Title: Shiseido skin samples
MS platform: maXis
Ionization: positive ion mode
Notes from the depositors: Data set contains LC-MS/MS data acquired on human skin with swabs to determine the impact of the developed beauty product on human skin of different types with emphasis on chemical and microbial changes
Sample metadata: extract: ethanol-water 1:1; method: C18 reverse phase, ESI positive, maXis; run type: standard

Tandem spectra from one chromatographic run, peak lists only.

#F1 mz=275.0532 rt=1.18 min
139.032	29;
198.935	14;
217.011	37;
235.034	14;
255.057	16;
256.053	17;
257.040	100;
258.050	15;
273.054	23;
275.051	37

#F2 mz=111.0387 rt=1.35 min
74.975	100;
76.984	16;
79.016	75;
87.001	97;
87.054	25;
92.986	53;
97.029	96;
100.031	88

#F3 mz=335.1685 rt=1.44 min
113.139	2;
199.937	1;
209.068	2;
219.054	6;
234.904	2;
237.066	12;
237.132	1;
239.232	1;
291.162	2;
335.168	100

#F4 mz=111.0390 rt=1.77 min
74.978	44;
90.272	6;
90.526	48;
98.509	31;
99.530	100

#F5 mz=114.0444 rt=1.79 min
96.034	48;
105.039	99;
114.044	100

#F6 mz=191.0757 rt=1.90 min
144.002	25;
161.063	17;
162.005	34;
167.028	18;
169.060	18;
174.985	13;
180.019	11;
182.068	15;
188.997	16;
191.075	100

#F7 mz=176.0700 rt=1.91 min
124.978	3;
132.043	6;
138.961	3;
144.028	3;
153.030	3;
154.059	20;
156.962	3;
157.998	3;
163.027	6;
176.070	100

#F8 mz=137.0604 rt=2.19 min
84.962	53;
96.032	41;
105.039	100;
108.043	56;
113.963	45;
114.042	48;
115.004	38;
117.047	41;
130.952	36;
134.024	42

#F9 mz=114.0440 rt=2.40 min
81.925	3;
91.023	23;
105.026	19;
114.045	100

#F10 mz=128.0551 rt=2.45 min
78.021	9;
87.026	5;
96.034	17;
99.002	12;
105.038	61;
111.116	5;
114.043	100;
115.008	17;
123.049	13;
126.054	8

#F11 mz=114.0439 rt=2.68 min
104.755	4;
110.285	4;
114.043	100

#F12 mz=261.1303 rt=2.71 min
154.075	3;
171.035	2;
191.063	3;
209.070	3;
210.077	3;
219.052	18;
237.066	37;
238.072	3;
248.024	3;
261.130	100

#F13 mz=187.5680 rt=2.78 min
107.027	7;
116.037	5;
121.065	44;
129.038	7;
154.049	5;
158.049	5;
167.054	45;
168.064	5;
176.059	100;
177.023	10

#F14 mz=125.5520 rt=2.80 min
89.055	3;
97.012	14;
98.022	24;
105.038	100;
110.045	2;
113.968	18;
114.042	41;
115.007	7

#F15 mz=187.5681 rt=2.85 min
121.066	46;
145.043	7;
152.951	9;
157.050	7;
159.014	7;
159.054	7;
167.054	31;
168.983	9;
176.059	100;
177.061	9

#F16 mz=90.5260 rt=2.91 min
79.016	49;
80.021	57;
88.022	100

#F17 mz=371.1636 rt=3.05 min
189.039	20;
207.050	27;
235.024	26;
321.137	17;
337.171	31;
337.669	16;
338.188	15;
348.160	100;
348.664	33;
355.010	20

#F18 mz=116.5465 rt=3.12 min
87.029	17;
96.033	52;
98.973	10;
100.075	10;
105.038	100;
114.044	94

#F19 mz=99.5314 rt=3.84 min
79.017	65;
80.993	16;
88.022	100;
91.027	20;
97.026	29

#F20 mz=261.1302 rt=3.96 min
143.979	5;
173.043	3;
183.014	6;
191.060	3;
211.957	4;
219.051	5;
237.066	12;
239.936	3;
249.009	4;
261.131	100

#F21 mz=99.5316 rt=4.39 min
79.018	98;
82.015	36;
88.024	100;
97.027	89

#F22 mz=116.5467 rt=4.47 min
87.026	94;
96.033	81;
106.499	100;
107.542	95;
115.010	55

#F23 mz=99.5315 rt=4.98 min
80.991	30;
88.022	100;
97.028	35

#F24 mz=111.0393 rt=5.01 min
74.974	25;
88.024	87;
97.029	100;
97.990	21;
100.036	9;
105.013	41

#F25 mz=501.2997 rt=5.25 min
103.074	18;
133.084	26;
147.102	24;
191.123	14;
247.087	15;
279.185	14;
392.118	18;
465.260	18;
499.298	85;
501.297	100

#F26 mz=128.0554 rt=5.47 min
78.015	51;
93.904	7;
96.033	49;
104.025	7;
105.038	100;
112.872	8;
114.045	28;
115.007	33;
115.977	38

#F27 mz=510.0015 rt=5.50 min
133.092	34;
269.976	38;
314.834	40;
322.031	37;
436.776	38;
437.757	35;
462.821	40;
469.270	46;
498.486	49;
507.498	100

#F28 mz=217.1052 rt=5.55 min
131.002	7;
132.993	2;
157.083	7;
174.970	3;
191.063	15;
195.049	5;
198.967	7;
207.051	2;
209.075	4;
217.104	100

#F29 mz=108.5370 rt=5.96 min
77.999	22;
79.018	23;
87.005	6;
88.023	100;
89.962	33;
97.027	52;
100.033	15

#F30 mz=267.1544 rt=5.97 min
176.065	15;
219.046	17;
227.200	33;
232.957	16;
236.917	15;
237.068	23;
248.937	21;
248.960	20;
249.935	15;
267.154	100

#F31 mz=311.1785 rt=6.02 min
220.097	28;
227.196	30;
240.911	38;
258.717	36;
263.080	27;
291.888	36;
293.009	28;
301.052	32;
301.909	35;
311.181	100

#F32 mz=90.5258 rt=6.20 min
79.016	61;
88.024	100

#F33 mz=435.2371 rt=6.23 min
157.083	100;
157.121	4;
158.085	13;
301.140	32;
302.145	6;
304.883	5;
314.914	4;
381.197	4;
391.255	5;
414.841	4

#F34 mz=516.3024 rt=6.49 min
89.059	41;
133.087	45;
218.095	29;
276.152	28;
351.207	26;
366.168	48;
441.267	28;
495.278	31;
496.981	26;
516.305	100

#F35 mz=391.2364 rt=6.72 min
160.062	7;
191.078	7;
207.070	7;
279.174	12;
283.270	11;
284.270	11;
316.192	9;
381.144	7;
389.264	10;
391.238	100

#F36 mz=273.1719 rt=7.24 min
132.044	19;
141.050	7;
154.057	84;
175.029	8;
219.057	12;
237.064	6;
251.158	26;
260.164	7;
263.080	29;
273.172	100

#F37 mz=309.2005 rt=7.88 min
154.058	7;
176.070	48;
189.044	5;
207.053	4;
219.062	6;
263.084	13;
281.087	8;
287.192	5;
307.104	21;
309.200	100

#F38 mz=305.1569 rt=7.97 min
167.146	6;
199.093	5;
280.908	5;
285.281	13;
285.353	2;
286.280	4;
286.298	6;
303.178	4;
303.289	6;
305.158	100

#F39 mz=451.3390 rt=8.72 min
201.052	17;
226.941	100;
276.780	78;
281.141	59;
284.814	45;
305.993	18;
314.963	72;
360.740	91;
398.758	17;
434.724	60

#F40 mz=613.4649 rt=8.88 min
158.965	1;
283.175	2;
309.275	1;
310.274	2;
344.825	1;
393.023	1;
478.243	2;
610.471	1;
611.450	33;
613.465	100

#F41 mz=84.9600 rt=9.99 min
84.960	100

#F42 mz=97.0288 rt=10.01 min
87.003	100;
97.028	76
